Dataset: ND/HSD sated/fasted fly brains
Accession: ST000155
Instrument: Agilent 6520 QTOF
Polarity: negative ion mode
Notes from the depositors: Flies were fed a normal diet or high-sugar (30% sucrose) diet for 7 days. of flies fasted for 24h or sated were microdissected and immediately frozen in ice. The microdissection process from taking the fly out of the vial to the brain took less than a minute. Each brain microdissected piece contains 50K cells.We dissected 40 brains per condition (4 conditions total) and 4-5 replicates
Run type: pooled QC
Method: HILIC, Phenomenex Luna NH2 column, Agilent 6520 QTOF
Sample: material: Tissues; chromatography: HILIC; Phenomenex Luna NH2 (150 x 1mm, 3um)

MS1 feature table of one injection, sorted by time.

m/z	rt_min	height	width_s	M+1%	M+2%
516.897	12.48	9.2e2	16	-	-
692.003	12.48	8.4e2	11	-	-
680.982	12.48	7.2e2	23	-	-
492.941	12.52	1.9e3	26	-	-
306.066	12.52	1.2e3	12	-	-
410.862	12.52	1.1e3	18	-	-
239.008	12.52	1.0e3	7	-	-
384.994	12.52	7.2e2	15	-	-
179.024	12.52	6.9e2	10	-	-
516.984	12.53	1.9e3	25	-	-
183.049	12.53	1.3e3	28	-	-
386.897	12.53	1.1e3	19	-	-
656.933	12.53	1.1e3	8	-	-
344.894	12.53	1.0e3	22	-	-
446.936	12.53	9.2e2	6	-	-
176.970	12.53	7.6e2	26	-	-
230.963	12.53	7.5e2	9	-	-
331.030	12.53	7.4e2	5	-	-
410.943	12.55	2.3e3	26	-	-
470.070	12.55	9.0e2	25	-	-
330.944	12.55	8.1e2	9	-	-
458.944	12.55	7.7e2	19	-	-
305.984	12.55	6.7e2	16	-	-
598.983	12.57	1.2e3	25	-	-
248.940	12.57	9.6e2	19	-	-
392.895	12.57	8.9e2	25	-	-
428.061	12.57	8.6e2	20	-	-
257.090	12.57	8.1e2	14	-	-
283.013	12.57	7.7e2	7	-	-
352.904	12.60	2.1e3	9	-	-
279.103	12.60	1.7e3	8	-	-
294.944	12.60	1.5e3	19	-	-
95.018	12.60	1.3e3	18	-	-
194.983	12.60	1.2e3	22	-	-
450.858	12.60	1.0e3	17	-	-
178.027	12.60	1.0e3	9	-	-
188.034	12.60	1.0e3	8	-	-
440.967	12.60	9.6e2	11	-	-
208.019	12.60	8.9e2	5	-	-
213.057	12.60	8.7e2	13	-	-
396.063	12.62	6.7e2	9	-	-
410.900	12.63	1.8e3	15	-	-
279.059	12.63	1.3e3	12	-	-
444.901	12.63	1.2e3	10	-	-
470.938	12.63	9.7e2	12	-	-
412.818	12.63	8.8e2	13	-	-
493.991	12.63	7.2e2	23	-	-
354.011	12.63	6.9e2	8	-	-
176.043	12.65	1.7e3	21	-	-
492.903	12.65	1.4e3	23	-	-
388.939	12.65	1.4e3	14	-	-
127.001	12.65	1.3e3	35	-	-
314.023	12.65	1.1e3	10	-	-
247.982	12.65	1.1e3	13	-	-
187.989	12.65	1.0e3	9	-	-
207.975	12.65	9.1e2	8	-	-
255.979	12.65	8.7e2	11	-	-
526.898	12.65	8.5e2	12	-	-
492.813	12.65	7.7e2	15	-	-
468.860	12.65	7.5e2	6	-	-
628.856	12.65	7.4e2	5	-	-
396.024	12.65	7.1e2	10	-	-
262.935	12.68	2.1e3	17	-	-
306.935	12.68	1.7e3	14	-	-
304.857	12.68	1.5e3	15	-	-
444.975	12.68	1.3e3	9	-	-
590.946	12.68	9.7e2	7	-	-
516.852	12.68	8.7e2	15	-	-
330.899	12.68	8.2e2	14	-	-
691.977	12.68	7.3e2	14	-	-
183.005	12.70	1.4e3	32	-	-
392.855	12.70	1.3e3	15	-	-
410.821	12.70	1.1e3	15	-	-
422.989	12.70	1.0e3	27	-	-
171.137	12.70	9.6e2	16	-	-
288.903	12.70	9.4e2	11	-	-
283.262	12.70	9.0e2	18	-	-
346.926	12.70	8.2e2	7	-	-
213.013	12.70	6.9e2	13	-	-
143.021	12.72	1.2e3	25	-	-
177.986	12.72	1.2e3	11	-	-
286.902	12.73	2.0e3	40	-	-
354.860	12.73	1.2e3	58	-	-
458.904	12.73	9.9e2	21	-	-
258.986	12.75	1.9e3	41	-	-
164.975	12.75	1.4e3	13	-	-
280.900	12.75	1.1e3	18	-	-
412.990	12.75	8.1e2	15	-	-
490.914	12.75	7.4e2	26	-	-
540.902	12.75	7.2e2	10	-	-
208.932	12.75	6.9e2	6	-	-
346.018	12.77	1.4e3	21	-	-
556.934	12.77	9.6e2	8	-	-
248.894	12.77	9.5e2	7	-	-
362.900	12.77	8.3e2	9	-	-
292.894	12.77	7.3e2	10	-	-
516.950	12.78	2.1e3	27	-	-
340.989	12.78	1.7e3	22	-	-
458.828	12.78	9.4e2	45	-	-
534.810	12.78	8.5e2	14	-	-
344.859	12.78	8.0e2	12	-	-
346.932	12.78	7.9e2	9	-	-
504.988	12.78	7.5e2	10	-	-
594.798	12.78	7.4e2	10	-	-
548.954	12.78	7.4e2	26	-	-
362.973	12.80	2.1e3	16	-	-
185.022	12.80	7.6e2	15	-	-
369.980	12.80	7.3e2	13	-	-
532.977	12.82	2.1e3	16	-	-
474.937	12.82	1.4e3	28	-	-
353.944	12.82	7.3e2	23	-	-
354.957	12.82	6.9e2	6	-	-
358.944	12.83	1.6e3	13	-	-
402.989	12.83	8.5e2	8	-	-
416.894	12.85	1.1e3	15	-	-
534.817	12.85	8.4e2	11	-	-
440.945	12.87	1.5e3	10	-	-
238.959	12.87	1.1e3	19	-	-
262.942	12.88	1.7e3	7	-	-
450.832	12.88	1.0e3	7	-	-
556.937	12.88	9.7e2	15	-	-
248.897	12.88	9.3e2	7	-	-
360.986	12.88	8.5e2	32	-	-
283.265	12.88	8.1e2	12	-	-
99.006	12.90	1.4e3	34	-	-
612.804	12.90	1.0e3	14	-	-
306.938	12.90	8.6e2	9	-	-
320.904	12.90	8.5e2	36	-	-
115.076	12.90	8.1e2	35	-	-
652.816	12.90	7.1e2	9	-	-
256.926	12.90	6.8e2	16	-	-
248.974	12.92	2.0e3	31	-	-
506.831	12.92	1.1e3	44	-	-
410.893	12.92	1.0e3	11	-	-
206.969	12.92	7.0e2	15	-	-
276.942	12.93	2.2e3	84	-	-
358.943	12.93	1.6e3	21	-	-
556.800	12.93	9.7e2	18	-	-
462.923	12.93	8.6e2	11	-	-
392.936	12.95	1.9e3	34	-	-
376.905	12.95	1.6e3	46	-	-
354.857	12.95	1.3e3	18	-	-
500.823	12.95	7.4e2	11	-	-
162.962	12.95	7.2e2	10	-	-
434.857	12.97	1.4e3	38	-	-
368.901	12.97	1.2e3	11	-	-
466.951	12.97	1.1e3	36	-	-
540.823	12.97	9.1e2	18	-	-
60.018	12.97	7.8e2	28	-	-
691.977	12.98	1.8e3	8	-	-
996.017	12.98	1.4e3	12	-	-
458.911	12.98	9.2e2	15	-	-
807.991	12.98	9.2e2	11	-	-
326.909	12.98	8.8e2	13	-	-
444.960	12.98	7.2e2	13	-	-
512.832	13.00	8.4e2	45	-	-
262.946	13.02	1.6e3	9	-	-
340.992	13.02	1.5e3	18	-	-
255.233	13.02	1.5e3	38	-	-
384.949	13.02	1.4e3	43	-	-
440.869	13.02	1.1e3	18	-	-
336.955	13.02	1.1e3	9	-	-
562.802	13.02	9.3e2	38	-	-
257.044	13.02	8.1e2	42	-	-
178.980	13.02	8.1e2	23	-	-
336.905	13.03	9.3e2	15	-	-
612.792	13.03	8.4e2	22	-	-
428.847	13.03	7.7e2	31	-	-
296.932	13.03	7.3e2	8	-	-
338.919	13.03	6.8e2	10	-	-
1000.925	13.05	1.5e3	14	-	-
534.811	13.05	9.4e2	28	-	-
983.992	13.05	9.2e2	9	-	-
162.960	13.05	8.9e2	60	-	-
556.793	13.07	1.1e3	14	-	-
174.954	13.07	1.0e3	26	-	-
380.922	13.07	8.4e2	8	-	-
402.898	13.07	7.9e2	14	-	-
456.838	13.08	1.2e3	29	-	-
204.914	13.08	1.2e3	20	-	-
380.928	13.08	8.2e2	11	-	-
440.943	13.08	7.9e2	17	-	-
386.845	13.08	7.3e2	16	-	-
183.004	13.10	1.2e3	12	-	-
238.959	13.10	1.1e3	12	-	-
134.972	13.12	1.2e3	19	-	-
176.930	13.12	9.0e2	10	-	-
164.970	13.13	1.4e3	72	-	-
416.893	13.13	7.9e2	13	-	-
578.778	13.13	7.2e2	31	-	-
408.910	13.13	7.0e2	14	-	-
158.950	13.15	1.0e3	78	-	-
594.782	13.17	7.9e2	13	-	-
220.944	13.18	9.1e2	42	-	-
302.947	13.20	1.7e3	49	-	-
326.906	13.20	1.1e3	7	-	-
216.923	13.22	7.1e2	18	-	-
200.961	13.22	7.1e2	17	-	-
177.984	13.25	1.5e3	59	-	-
362.971	13.25	1.2e3	6	-	-
440.868	13.27	1.2e3	12	-	-
178.980	13.27	7.5e2	34	-	-
336.956	13.30	7.0e2	30	-	-
222.930	13.32	1.3e3	28	-	-
1041.046	13.32	9.3e2	10	-	-
384.950	13.33	8.0e2	17	-	-
174.953	13.35	1.3e3	31	-	-
244.905	13.35	1.1e3	17	-	-
248.895	13.35	7.8e2	13	-	-
426.960	13.35	7.4e2	13	-	-
262.950	13.38	2.0e3	49	-	-
528.805	13.40	7.4e2	20	-	-
180.943	13.42	1.0e3	19	-	-
336.904	13.42	9.1e2	26	-	-
238.902	13.42	8.2e2	18	-	-
199.170	13.42	7.9e2	21	-	-
180.948	13.43	1.5e3	53	-	-
451.089	13.43	1.4e3	38	21	-
216.921	13.43	9.4e2	12	-	-
314.923	13.43	8.7e2	9	-	-
217.001	13.43	8.5e2	9	-	-
94.981	13.45	1.8e3	93	-	-
434.858	13.45	9.5e2	21	-	-
156.953	13.47	2.4e3	79	-	-
283.264	13.47	1.1e3	69	-	-
292.900	13.47	8.7e2	22	-	-
124.962	13.48	9.5e2	14	-	-
302.869	13.48	6.7e2	13	-	-
305.021	13.50	1.5e3	17	-	-
392.865	13.50	8.3e2	15	-	-
230.924	13.52	1.6e3	77	-	-
1002.923	13.52	1.3e3	16	-	-
288.902	13.52	9.0e2	17	-	-
183.004	13.52	8.3e2	15	-	-
310.879	13.53	2.0e3	41	-	-
416.842	13.53	1.2e3	47	-	-
1030.005	13.53	1.0e3	31	-	-
794.006	13.53	8.7e2	7	-	-
968.005	13.53	6.9e2	10	-	-
248.972	13.55	2.1e3	132	-	-
134.972	13.57	1.8e3	49	-	-
164.965	13.57	1.5e3	10	-	-
258.924	13.57	8.1e2	28	-	-
286.903	13.58	2.0e3	20	-	-
227.201	13.58	7.9e2	73	-	-
350.869	13.60	1.7e3	65	-	-
238.900	13.62	1.2e3	71	-	-
344.865	13.62	9.4e2	53	-	-
255.960	13.62	7.0e2	11	-	-
220.941	13.63	9.9e2	12	-	-
292.897	13.63	9.5e2	10	-	-
155.060	13.63	7.0e2	17	-	-
354.858	13.65	8.0e2	6	-	-
235.181	13.65	7.6e2	34	-	-
140.937	13.65	7.5e2	10	-	-
304.935	13.65	6.8e2	11	-	-
301.048	13.68	7.5e2	17	-	-
244.906	13.70	1.3e3	49	-	-
262.953	13.70	1.2e3	7	-	-
277.091	13.70	6.7e2	15	-	-
302.145	13.72	9.1e2	10	-	-
180.942	13.73	1.2e3	5	-	-
124.964	13.73	8.2e2	30	-	-
286.909	13.75	1.8e3	19	-	-
255.106	13.77	1.8e3	57	-	-
344.996	13.77	7.8e2	8	-	-
238.958	13.77	7.0e2	17	-	-
336.906	13.78	1.3e3	21	-	-
305.026	13.80	7.0e2	13	-	-
223.017	13.82	8.6e2	10	-	-
344.954	13.83	7.6e2	10	-	-
254.906	13.88	1.1e3	5	-	-
301.050	13.88	8.8e2	33	-	-
132.936	13.88	8.6e2	20	-	-
223.021	13.88	8.1e2	17	-	-
258.921	13.88	7.6e2	6	-	-
352.867	13.92	1.1e3	7	-	-
1002.929	13.93	1.8e3	7	-	-
1030.014	13.93	1.1e3	48	-	-
231.062	13.93	8.6e2	43	-	-
214.934	13.95	1.3e3	18	-	-
222.931	13.95	8.7e2	24	-	-
336.901	13.97	8.1e2	8	-	-
220.887	13.98	7.1e2	27	-	-
246.899	14.00	1.3e3	18	-	-
992.999	14.00	1.1e3	14	95	-
220.942	14.00	7.7e2	5	-	-
233.922	14.02	9.5e2	22	-	-
216.920	14.02	8.7e2	14	-	-
354.854	14.03	6.9e2	7	-	-
1041.039	14.08	2.4e3	4	-	-
989.981	14.08	1.9e3	15	80	-
1000.951	14.08	1.3e3	17	-	-
174.106	14.08	1.0e3	63	-	-
177.982	14.08	9.1e2	22	-	-
151.026	14.08	8.8e2	21	-	-
1001.477	14.08	7.2e2	16	-	-
174.954	14.17	1.8e3	32	-	-
178.059	14.17	1.4e3	61	-	-
977.976	14.17	7.8e2	16	-	-
991.487	14.17	7.6e2	12	-	-
258.983	14.17	6.8e2	5	-	-
247.045	14.18	1.0e3	46	-	-
171.140	14.18	8.4e2	11	-	-
334.897	14.18	7.4e2	16	-	-
880.023	14.22	2.2e3	29	-	-
996.008	14.22	2.0e3	15	-	-
1030.011	14.22	1.8e3	4	21	-
1000.930	14.22	1.7e3	16	-	-
120.037	14.22	1.2e3	13	-	-
983.985	14.22	1.2e3	8	-	-
807.985	14.22	7.5e2	7	-	-
262.951	14.23	7.6e2	20	-	-
216.923	14.23	7.3e2	9	-	-
966.478	14.25	1.4e3	14	-	-
352.868	14.25	8.1e2	20	-	-
975.961	14.27	1.6e3	13	89	-
310.888	14.27	1.3e3	11	-	-
986.962	14.27	1.2e3	16	74	-
286.911	14.30	1.5e3	18	-	-
193.050	14.32	6.9e2	11	-	-
956.976	14.33	2.0e3	30	-	-
336.898	14.33	9.5e2	12	-	-
706.993	14.33	7.1e2	15	-	-
968.002	14.33	6.9e2	29	-	-
352.862	14.35	7.2e2	6	-	-
195.051	14.37	2.2e3	11	-	-
270.931	14.40	1.0e3	59	-	-
134.972	14.43	1.4e3	72	-	-
270.880	14.43	1.0e3	14	-	-
121.030	14.43	7.2e2	31	-	-
950.955	14.45	1.3e3	15	98	-
204.964	14.47	9.6e2	15	-	-
164.971	14.47	7.2e2	9	-	-
211.062	14.48	8.1e2	28	-	-
350.866	14.50	7.7e2	12	-	-
691.975	14.52	2.1e3	4	-	-
255.232	14.52	2.0e3	121	-	-
336.901	14.52	1.0e3	10	-	-
121.029	14.52	7.4e2	14	-	-
235.180	14.55	7.1e2	31	-	-
220.887	14.57	1.1e3	30	-	-
217.003	14.57	8.8e2	147	-	-
233.048	14.60	9.2e2	5	-	-
310.891	14.62	1.4e3	15	-	-
254.959	14.63	2.1e3	31	-	-
171.139	14.63	9.0e2	30	-	-
294.899	14.72	9.7e2	15	-	-
288.907	14.73	1.1e3	19	-	-
180.941	14.75	8.7e2	11	-	-
691.976	14.77	1.5e3	4	-	-
956.970	14.77	1.3e3	11	-	-
150.935	14.77	7.6e2	10	-	-
98.952	14.78	1.9e3	120	-	-
195.079	14.78	1.6e3	6	-	-
233.048	14.78	9.7e2	25	-	-
158.950	14.78	7.7e2	28	-	-
156.985	14.80	1.1e3	73	-	-
176.928	14.82	1.6e3	119	-	-
258.921	14.82	1.2e3	44	-	-
216.923	14.82	7.3e2	9	-	-
211.059	14.82	7.0e2	45	-	-
198.962	14.85	1.2e3	36	-	-
292.893	14.87	2.2e3	33	-	-
234.923	14.87	1.3e3	87	-	-
235.182	14.90	8.1e2	12	-	-
238.898	14.93	8.7e2	33	-	-
174.954	14.95	2.3e3	90	-	-
254.896	14.97	8.0e2	13	-	-
233.924	15.00	1.6e3	48	-	-
192.956	15.00	8.7e2	60	-	-
176.931	15.02	1.1e3	20	-	-
286.910	15.05	1.8e3	89	-	-
247.044	15.07	1.1e3	21	-	-
270.878	15.07	1.0e3	12	-	-
254.901	15.07	8.3e2	14	-	-
195.081	15.08	1.3e3	11	-	-
192.953	15.08	7.5e2	11	-	-
193.050	15.10	8.2e2	8	-	-
294.890	15.13	7.6e2	9	-	-
233.044	15.15	7.2e2	12	-	-
270.882	15.18	1.2e3	37	-	-
254.895	15.18	7.8e2	7	-	-
310.895	15.23	1.3e3	56	-	-
196.905	15.23	7.1e2	9	-	-
247.047	15.23	6.9e2	13	-	-
195.085	15.25	1.0e3	16	-	-
192.957	15.25	7.5e2	19	-	-
233.923	15.27	1.3e3	35	-	-
208.933	15.27	1.3e3	16	-	-
288.908	15.27	1.1e3	36	-	-
150.944	15.28	6.9e2	4	-	-
254.955	15.30	1.3e3	22	-	-
176.929	15.32	1.2e3	27	-	-
192.903	15.33	1.3e3	51	-	-
208.070	15.37	7.3e2	29	-	-
188.901	15.38	7.8e2	20	-	-
212.910	15.38	7.7e2	15	-	-
270.879	15.42	1.3e3	15	-	-
156.987	15.47	9.6e2	98	-	-
